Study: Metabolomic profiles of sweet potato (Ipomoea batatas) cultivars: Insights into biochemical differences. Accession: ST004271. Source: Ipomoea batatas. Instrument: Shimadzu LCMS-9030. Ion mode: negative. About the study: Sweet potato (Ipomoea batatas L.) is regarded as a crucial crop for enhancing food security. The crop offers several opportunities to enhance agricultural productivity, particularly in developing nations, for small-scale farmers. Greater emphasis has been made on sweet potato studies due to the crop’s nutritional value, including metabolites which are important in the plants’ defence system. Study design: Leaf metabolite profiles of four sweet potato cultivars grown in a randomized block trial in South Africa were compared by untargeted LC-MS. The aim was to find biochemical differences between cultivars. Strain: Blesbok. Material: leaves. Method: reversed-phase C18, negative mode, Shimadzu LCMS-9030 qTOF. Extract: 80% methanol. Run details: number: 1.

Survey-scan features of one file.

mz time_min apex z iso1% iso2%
596.744 7.19 1.6e3 - - -
596.253 7.19 1.5e3 3 70 -
580.000 7.19 1.3e3 - - -
597.462 7.20 2.0e3 - - -
595.610 7.20 1.4e3 - - -
579.925 7.20 1.2e3 - - -
596.410 7.21 2.7e3 - - -
869.376 7.21 2.3e3 - - -
595.649 7.21 1.9e3 - - -
597.068 7.21 1.8e3 2 64 -
596.686 7.21 1.2e3 - - -
598.037 7.21 1.1e3 - - -
579.141 7.21 3.7e3 - - -
506.326 7.21 2.8e3 - - -
595.970 7.21 2.2e3 - - -
540.332 7.21 2.1e3 - - -
597.102 7.21 1.6e3 - - -
749.223 7.21 1.2e3 - - -
596.920 7.21 1.7e3 - - -
313.167 7.21 1.5e3 - - -
579.853 7.21 1.0e3 - - -
579.109 7.22 2.3e3 - - -
581.034 7.22 9.6e2 - - -
596.485 7.22 2.5e3 - - -
597.036 7.22 2.0e3 - - -
596.949 7.22 1.9e3 1 39 -
596.896 7.22 1.8e3 - - -
595.949 7.22 1.8e3 - - -
598.069 7.22 1.2e3 1 39 -
595.083 7.22 1.1e3 - - -
599.302 7.22 1.1e3 - - -
580.445 7.22 3.0e3 - - -
580.201 7.22 1.8e3 - - -
653.251 7.22 1.5e3 - - -
271.228 7.22 1.4e3 - - -
596.805 7.23 1.8e3 1 24 -
580.987 7.23 1.1e3 - - -
596.023 7.23 1.9e3 - - -
596.056 7.23 1.7e3 2 99 -
581.112 7.23 1.0e3 - - -
595.391 7.23 1.0e3 - - -
637.240 7.23 1.0e3 - - -
597.981 7.23 9.9e2 - - -
479.299 7.23 9.3e2 - - -
580.429 7.24 2.9e3 - - -
596.035 7.24 2.5e3 - - -
596.867 7.24 2.0e3 - - -
595.679 7.24 1.8e3 - - -
595.582 7.24 1.5e3 - - -
463.248 7.24 1.5e3 - - -
596.094 7.24 1.0e3 - - -
679.211 7.24 9.2e2 - - -
597.007 7.24 2.0e3 - - -
595.834 7.24 1.9e3 - - -
597.530 7.24 1.0e3 - - -
596.199 7.25 2.3e3 - - -
596.574 7.25 2.0e3 - - -
595.508 7.25 1.9e3 - - -
597.409 7.25 1.7e3 - - -
579.481 7.25 1.5e3 - - -
595.983 7.25 1.4e3 - - -
597.240 7.25 1.2e3 - - -
595.716 7.25 1.2e3 - - -
279.169 7.25 1.0e3 - - -
579.097 7.25 1.5e3 - - -
580.975 7.25 1.4e3 - - -
581.144 7.25 1.2e3 - - -
596.630 7.25 1.1e3 - - -
580.171 7.25 2.0e3 - - -
596.980 7.25 1.8e3 - - -
735.209 7.25 1.6e3 1 57 -
579.582 7.25 1.3e3 - - -
596.176 7.26 2.5e3 - - -
579.828 7.26 1.9e3 - - -
579.536 7.26 1.6e3 - - -
595.752 7.26 1.1e3 - - -
596.776 7.26 1.4e3 - - -
579.689 7.26 1.1e3 - - -
581.114 7.26 9.4e2 - - -
579.218 7.26 2.5e3 1 41 -
579.790 7.26 1.7e3 - - -
595.101 7.26 1.6e3 - - -
595.650 7.26 1.6e3 - - -
580.087 7.26 1.2e3 - - -
580.924 7.26 1.0e3 - - -
580.445 7.27 2.0e3 - - -
596.148 7.27 1.9e3 - - -
596.113 7.27 2.0e3 - - -
596.834 7.27 1.7e3 - - -
649.277 7.27 1.3e3 - - -
731.265 7.28 2.7e3 1 40 -
596.203 7.28 2.3e3 - - -
715.256 7.28 2.1e3 - - -
596.128 7.28 1.8e3 - - -
783.245 7.28 9.8e2 - - -
596.079 7.28 2.6e3 3 104 -
595.901 7.28 2.2e3 3 86 -
799.253 7.28 1.3e3 - - -
580.508 7.28 1.2e3 2 89 -
595.703 7.28 1.2e3 - - -
